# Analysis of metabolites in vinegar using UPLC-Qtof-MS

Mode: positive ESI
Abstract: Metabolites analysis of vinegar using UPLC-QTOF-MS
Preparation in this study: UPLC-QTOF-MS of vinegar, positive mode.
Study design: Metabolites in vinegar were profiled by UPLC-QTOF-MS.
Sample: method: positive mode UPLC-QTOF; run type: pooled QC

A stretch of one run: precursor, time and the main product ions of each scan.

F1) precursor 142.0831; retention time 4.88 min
peaks = [
    (55.054,3),
    (69.054,11),
    (69.071,7),
    (95.066,4),
    (96.064,100),
    (97.073,22),
    (142.081,3)
]

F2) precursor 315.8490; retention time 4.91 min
peaks = [
    (228.817,7),
    (267.014,21),
    (283.051,100),
    (301.052,5)
]

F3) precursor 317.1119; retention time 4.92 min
peaks = [
    (94.928,4),
    (136.938,100),
    (148.939,13),
    (166.949,4),
    (176.872,5),
    (178.869,5),
    (268.026,5),
    (284.046,3),
    (284.066,8),
    (290.023,2)
]

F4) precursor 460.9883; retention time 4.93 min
peaks = [
    (176.880,8),
    (298.809,10),
    (340.950,100),
    (354.785,7),
    (370.958,9),
    (400.961,19),
    (400.985,37)
]

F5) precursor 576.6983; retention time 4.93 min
peaks = [
    (176.868,4),
    (176.877,16),
    (178.873,2),
    (358.843,12),
    (370.761,9),
    (372.770,12),
    (452.697,100)
]

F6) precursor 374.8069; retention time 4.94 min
peaks = [
    (112.091,2),
    (154.096,11),
    (176.874,100),
    (178.872,15),
    (190.092,5)
]

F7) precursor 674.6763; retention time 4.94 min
peaks = [
    (372.747,5),
    (372.760,7),
    (452.704,100),
    (454.700,6),
    (470.718,13),
    (470.739,11),
    (508.672,19),
    (550.684,33),
    (615.211,11),
    (615.255,6)
]

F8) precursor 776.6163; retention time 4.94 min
peaks = [
    (176.875,8),
    (178.867,8),
    (508.665,8),
    (510.660,12),
    (510.685,11),
    (552.673,12),
    (554.672,21),
    (590.615,100),
    (592.618,25),
    (608.653,33)
]

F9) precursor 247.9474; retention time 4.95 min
peaks = [
    (86.096,3),
    (94.929,100),
    (118.088,15),
    (119.088,8)
]

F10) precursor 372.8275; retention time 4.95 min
peaks = [
    (40.961,2),
    (120.049,9),
    (176.875,100),
    (178.869,25),
    (178.889,4),
    (252.026,13)
]

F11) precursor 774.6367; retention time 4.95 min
peaks = [
    (176.871,23),
    (508.673,37),
    (510.688,9),
    (550.679,65),
    (552.672,48),
    (590.610,100),
    (606.635,94),
    (606.659,51),
    (606.689,10),
    (608.648,20)
]

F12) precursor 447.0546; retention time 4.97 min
peaks = [
    (57.069,5),
    (71.084,3),
    (85.102,4),
    (149.020,5),
    (191.950,5),
    (267.978,100),
    (326.999,13),
    (327.018,32),
    (343.018,5)
]
